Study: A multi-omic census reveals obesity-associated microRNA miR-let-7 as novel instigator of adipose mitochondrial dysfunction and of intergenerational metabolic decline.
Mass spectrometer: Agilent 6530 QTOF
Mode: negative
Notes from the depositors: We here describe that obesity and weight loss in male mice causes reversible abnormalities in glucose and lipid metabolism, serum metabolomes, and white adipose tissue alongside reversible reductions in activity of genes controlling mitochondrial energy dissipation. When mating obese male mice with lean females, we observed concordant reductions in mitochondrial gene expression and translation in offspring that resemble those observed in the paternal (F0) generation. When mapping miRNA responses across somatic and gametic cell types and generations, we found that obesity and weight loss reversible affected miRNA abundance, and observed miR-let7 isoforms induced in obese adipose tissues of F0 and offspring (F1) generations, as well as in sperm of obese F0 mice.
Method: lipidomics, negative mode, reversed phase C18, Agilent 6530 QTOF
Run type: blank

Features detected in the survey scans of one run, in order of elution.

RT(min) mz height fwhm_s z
12.12 627.205 9.7e2 4 -
12.12 706.979 9.3e2 13 -
12.12 480.980 9.2e2 11 -
12.12 922.988 9.2e2 5 -
12.13 309.179 1.6e3 14 -
12.13 657.018 9.6e2 30 -
12.14 633.226 1.3e3 4 -
12.14 274.966 1.1e3 9 -
12.15 181.073 1.2e3 7 -
12.15 241.096 1.1e3 13 -
12.16 155.031 1.7e3 9 -
12.16 233.035 1.4e3 10 -
12.16 421.157 1.2e3 8 -
12.16 171.140 1.2e3 3 -
12.16 169.065 1.1e3 8 -
12.16 594.983 1.0e3 16 -
12.16 183.081 9.1e2 3 -
12.17 239.005 1.1e3 7 -
12.17 284.036 1.1e3 5 -
12.17 182.991 1.0e3 5 -
12.17 157.087 9.2e2 11 -
12.17 449.013 1.7e3 3 -
12.17 745.015 1.3e3 9 -
12.17 212.100 1.2e3 5 -
12.17 382.133 1.1e3 13 -
12.18 423.125 1.5e3 3 -
12.18 947.017 1.1e3 20 -
12.18 656.888 1.0e3 11 -
12.18 499.169 9.5e2 7 -
12.18 760.984 9.4e2 4 -
12.19 997.010 1.2e3 47 -
12.19 888.997 1.0e3 8 -
12.19 1125.037 9.6e2 21 -
12.19 261.135 9.6e2 3 -
12.19 489.290 9.4e2 12 -
12.20 1031.003 1.3e3 53 -
12.20 464.139 1.3e3 29 -
12.20 1116.988 1.1e3 2 -
12.20 340.127 1.1e3 11 -
12.20 270.093 1.1e3 6 -
